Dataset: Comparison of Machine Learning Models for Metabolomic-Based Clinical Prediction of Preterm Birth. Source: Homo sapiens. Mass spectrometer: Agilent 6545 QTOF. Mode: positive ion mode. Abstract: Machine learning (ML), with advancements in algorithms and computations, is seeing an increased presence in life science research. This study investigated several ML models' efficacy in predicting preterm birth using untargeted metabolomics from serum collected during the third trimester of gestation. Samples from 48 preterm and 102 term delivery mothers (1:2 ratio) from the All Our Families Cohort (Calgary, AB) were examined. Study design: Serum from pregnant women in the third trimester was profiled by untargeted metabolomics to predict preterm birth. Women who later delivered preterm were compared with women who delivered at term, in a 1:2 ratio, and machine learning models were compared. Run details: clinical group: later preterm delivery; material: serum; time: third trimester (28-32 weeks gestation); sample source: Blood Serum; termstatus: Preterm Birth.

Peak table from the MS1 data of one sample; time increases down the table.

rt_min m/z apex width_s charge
1.26 160.060 5.8e2 4 -
1.26 285.178 5.8e2 3 -
1.27 113.107 4.8e3 3 1
1.27 91.054 4.5e3 3 1
1.27 318.118 3.7e3 2 1
1.27 95.049 3.6e3 3 -
1.27 153.040 3.6e3 4 -
1.27 102.091 2.7e3 4 -
1.27 190.107 2.6e3 4 -
1.27 311.195 2.6e3 4 1
1.27 215.175 2.6e3 4 -
1.27 198.112 2.2e3 6 -
1.27 186.112 2.1e3 3 -
1.27 184.095 1.9e3 5 1
1.27 160.133 1.9e3 4 -
1.27 176.092 1.6e3 3 -
1.27 160.107 1.6e3 5 -
1.27 148.097 1.4e3 4 -
1.27 152.070 1.3e3 5 -
1.27 337.146 1.3e3 8 -
1.27 187.108 1.2e3 4 -
1.27 143.032 1.2e3 8 -
1.27 328.222 1.2e3 4 -
1.27 247.078 1.2e3 5 -
1.27 200.164 1.2e3 4 -
1.27 128.070 1.1e3 3 -
1.27 260.112 1.1e3 3 -
1.27 312.110 1.0e3 3 -
1.27 215.140 1.0e3 3 -
1.27 216.122 9.7e2 3 -
1.27 234.133 9.5e2 4 -
1.27 227.139 9.1e2 4 -
1.27 315.190 8.4e2 3 -
1.27 184.058 8.0e2 7 -
1.27 196.096 7.6e2 4 -
1.27 234.097 7.3e2 3 -
1.27 201.123 6.9e2 3 -
1.27 226.107 6.8e2 5 -
1.27 326.121 6.7e2 2 -
1.27 200.100 6.7e2 2 -
1.27 244.123 6.4e2 4 -
1.27 247.130 6.3e2 3 -
1.27 231.141 6.1e2 4 -
1.27 286.095 6.0e2 2 -
1.27 143.117 5.9e2 4 -
1.27 228.123 5.9e2 3 -
1.27 170.117 5.8e2 5 -
1.27 204.123 5.8e2 7 -
1.27 124.076 4.0e3 5 -
1.27 231.084 3.3e3 9 1
1.27 174.113 3.0e3 4 -
1.27 138.091 2.7e3 5 -
1.27 124.086 2.7e3 4 -
1.27 213.123 2.5e3 5 -
1.27 172.133 2.4e3 4 -
1.27 344.133 2.3e3 3 1
1.27 104.053 2.1e3 4 -
1.27 186.149 2.0e3 6 -
1.27 125.071 1.6e3 5 -
1.27 110.059 1.6e3 5 -
1.27 241.154 1.4e3 8 -
1.27 113.032 1.2e3 10 -
1.27 174.992 1.2e3 8 -
1.27 210.111 1.2e3 6 -
1.27 295.066 1.1e3 6 -
1.27 209.059 1.0e3 16 -
1.27 217.098 9.3e2 4 -
1.27 156.102 8.4e2 4 -
1.27 208.068 8.3e2 4 -
1.27 172.096 7.8e2 4 -
1.27 357.164 7.6e2 2 -
1.27 114.055 7.5e2 2 -
1.27 172.169 6.8e2 4 -
1.28 188.128 3.6e3 5 -
1.28 214.068 1.6e3 9 -
1.28 269.160 8.4e2 3 -
1.28 219.017 7.4e2 5 -
1.28 214.107 6.6e2 4 -
1.28 139.074 6.0e2 7 -
1.28 236.999 1.2e3 5 -
1.28 198.148 1.2e3 5 -
1.28 299.029 1.1e3 6 -
1.28 149.080 8.0e2 5 -
1.28 226.045 7.2e2 6 -
1.28 219.083 7.1e2 4 -
1.29 276.143 2.4e3 6 1
1.29 170.012 9.3e2 7 -
1.29 209.089 7.6e2 8 -
1.29 126.053 7.4e2 10 -
1.29 233.982 5.9e2 5 -
1.30 89.070 3.0e3 5 -
1.30 261.094 1.6e3 9 -
1.30 276.217 2.1e3 15 -
1.30 111.053 1.0e3 6 -
1.30 233.099 9.1e2 9 -
1.31 119.036 1.0e3 7 -
1.31 244.994 2.8e3 8 -
1.31 337.041 1.5e3 13 -
1.31 176.029 7.0e2 8 -
1.32 221.033 3.3e3 9 -
1.32 193.974 6.7e2 6 -
1.32 129.102 1.0e3 7 -
1.32 269.185 1.0e3 9 -
1.33 235.000 7.7e2 5 -
1.33 357.007 7.0e2 7 -
1.34 159.063 3.0e3 6 -
1.34 157.142 1.3e3 9 -
1.35 197.089 1.8e3 7 -
1.37 262.096 6.2e2 6 -
1.38 259.025 6.7e2 14 -
1.38 154.085 1.2e3 12 -
1.38 94.018 6.4e2 13 -
1.39 154.047 3.8e3 16 -
1.39 140.040 1.1e3 13 -
1.40 215.069 1.3e3 6 -
1.41 112.530 1.2e3 14 -
1.42 217.104 1.5e3 8 -
1.42 191.972 8.3e2 11 -
1.43 199.058 1.7e3 14 -
1.44 131.930 6.1e2 17 -
1.45 223.049 7.0e2 6 -
1.46 269.054 2.0e3 29 -
1.46 158.051 9.8e2 6 -
1.46 311.065 8.7e2 6 -
1.47 117.055 2.1e3 5 -
1.47 219.018 1.4e3 6 -
1.47 188.000 1.2e3 12 -
1.47 133.535 6.6e2 5 -
1.48 86.518 2.0e3 12 -
1.49 240.084 2.5e3 5 1
1.49 94.504 9.4e2 14 -
1.49 312.112 9.3e2 5 -
1.49 211.069 9.1e2 6 -
1.50 224.128 1.6e3 5 -
1.50 162.998 1.0e3 4 -
1.51 143.118 3.5e3 5 -
1.51 228.084 1.4e3 8 -
1.51 215.089 1.4e3 6 -
1.51 249.028 1.0e3 5 -
1.52 276.144 4.7e3 9 1
1.52 215.053 4.3e3 6 -
1.52 327.191 1.3e3 9 -
1.52 240.123 6.0e2 7 -
1.53 186.149 6.4e2 6 -
1.53 250.105 1.6e3 4 -
1.53 196.096 1.5e3 6 -
1.54 291.069 2.9e3 5 1
1.54 316.136 2.8e3 6 1
1.55 229.067 1.2e3 24 -
1.55 393.190 9.9e2 4 -
1.55 285.178 9.3e2 4 -
1.55 282.191 8.0e2 5 -
1.55 217.155 7.3e2 5 -
1.55 354.143 7.0e2 7 -
1.56 154.084 2.6e3 5 -
1.56 280.092 1.1e3 9 -
1.57 216.055 1.3e3 6 -
1.57 155.082 3.6e3 5 -
1.57 365.141 1.1e3 11 -
1.57 109.076 8.0e2 6 -
1.58 262.097 2.4e3 7 1
1.58 232.027 8.2e2 7 -
1.59 254.110 1.6e3 5 -
1.59 312.119 7.9e2 4 -
1.59 108.042 4.8e3 7 -
1.60 128.071 1.9e3 7 -
1.60 163.048 6.2e2 8 -
1.61 98.060 2.3e3 6 -
1.61 242.100 6.2e2 11 -
1.62 190.107 1.2e3 6 -
1.63 181.026 6.3e2 5 -
1.63 138.053 2.1e3 7 -
1.64 124.076 9.3e2 6 -
1.64 155.118 6.7e2 4 -
1.64 289.150 3.4e3 6 1
1.66 66.005 1.5e3 49 -
1.68 246.103 2.6e3 12 -
1.69 203.089 4.1e3 6 1
1.69 251.137 1.5e3 6 -
1.69 204.123 1.5e3 6 -
1.69 174.052 8.6e2 4 -
1.69 150.053 3.0e3 9 -
1.69 152.070 2.5e3 7 -
1.69 86.518 1.9e3 53 -
1.69 247.105 1.6e3 7 -
1.70 153.066 3.1e3 7 -
1.70 246.206 6.2e2 7 -
1.70 88.075 1.6e3 6 -
1.70 136.112 7.5e2 13 -
1.70 102.001 6.0e2 4 -
1.71 146.118 9.1e2 6 -
1.71 96.044 8.4e2 5 -
1.71 182.117 6.7e2 7 -
1.71 225.123 1.9e3 6 -
1.72 137.019 7.6e2 39 -
1.73 237.035 1.1e3 7 -
1.73 200.129 6.5e2 5 -
1.74 213.073 4.0e3 7 1
1.74 168.063 3.0e3 7 -
1.74 165.063 7.9e2 5 -
